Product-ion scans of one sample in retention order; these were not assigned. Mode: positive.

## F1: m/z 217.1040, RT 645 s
217.1036;100, 133.9290;21, 135.9256;15, 174.9591;13, 205.2627;13, 115.0590;13, 176.9536;11, 169.9425;10, 151.9386;9, 194.9541;9, 161.0806;8, 161.1147;8, 176.9303;8, 116.9571;8, 133.9730;7, 192.9674;7, 80.9493;7, 153.9355;6

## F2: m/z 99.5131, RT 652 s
78.9996;100, 97.0128;73, 88.0035;60, 98.0069;24

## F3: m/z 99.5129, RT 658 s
99.5123;100, 88.0049;35, 97.0108;19, 98.0082;7

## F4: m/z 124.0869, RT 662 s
124.0860;100, 115.9647;4

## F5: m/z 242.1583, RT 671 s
229.1444;100, 170.9724;91, 118.9655;86, 166.9834;79, 228.1485;75, 219.0487;70, 230.8696;68, 192.0038;64, 90.9809;57, 168.9822;54, 219.8687;54, 210.1452;52, 98.0193;50, 240.1570;50, 85.1040;48, 76.0412;45, 145.9722;45, 176.9819;45

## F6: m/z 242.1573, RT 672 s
228.1459;100, 85.1023;47, 190.0037;45, 191.9939;24, 229.1479;23, 148.9694;19, 205.0353;16, 171.9559;15, 169.9929;14, 93.0559;13, 132.9739;13, 207.0314;13, 116.9732;13, 163.1522;13, 193.0140;13, 181.0477;12, 201.1299;12, 164.9890;11

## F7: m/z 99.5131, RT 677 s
88.0061;100, 97.0100;76, 79.0018;47, 97.0456;31, 92.9474;30

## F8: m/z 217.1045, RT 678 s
217.1039;100, 153.9374;21, 133.9295;19, 151.9363;11, 135.9242;9, 172.9100;8, 169.9518;8, 194.9625;8, 161.1076;7, 176.9752;7, 74.9370;7, 195.2342;7, 174.9539;7, 163.9181;6

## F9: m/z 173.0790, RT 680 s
173.0804;100, 133.9283;14, 153.9621;12, 130.0621;9, 148.9702;7

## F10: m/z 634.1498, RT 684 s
634.1521;100, 223.0626;24, 186.0750;17, 284.1282;14, 631.5695;14, 263.2115;13, 585.3870;13, 631.3934;13, 233.1429;12, 248.0381;12, 288.2587;12, 429.7587;12, 249.8604;12, 335.1325;11, 191.9996;11, 449.1100;11, 616.3828;11, 182.1611;11

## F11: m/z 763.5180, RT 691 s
101.0714;100, 184.0740;32, 760.5937;15, 102.0728;11, 761.5947;11, 395.1695;5, 464.2801;5, 126.0226;5, 100.0875;4, 591.5527;4, 323.1994;4, 244.8531;4, 102.1299;4, 101.9554;4, 327.2251;4, 397.2153;4, 312.9478;3, 583.2968;3

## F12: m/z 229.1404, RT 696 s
229.1428;100, 186.9821;40, 163.9688;39, 119.9764;26, 184.8934;17, 205.9893;16, 149.0723;12, 145.0725;10, 214.9571;7

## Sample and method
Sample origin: Mus musculus
Instrument: maXis
Study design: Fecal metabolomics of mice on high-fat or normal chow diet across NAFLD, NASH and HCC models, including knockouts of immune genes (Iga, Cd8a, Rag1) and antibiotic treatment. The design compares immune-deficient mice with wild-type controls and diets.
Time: 11 months
Material: feces
Antibiotics: none
Extract: ethanol-water (9:1)
Strain: C57Bl/6
Method: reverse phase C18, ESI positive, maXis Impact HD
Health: NASH, obesity, HCC
Treatment: high-fat diet
Genotype: wild type
Study: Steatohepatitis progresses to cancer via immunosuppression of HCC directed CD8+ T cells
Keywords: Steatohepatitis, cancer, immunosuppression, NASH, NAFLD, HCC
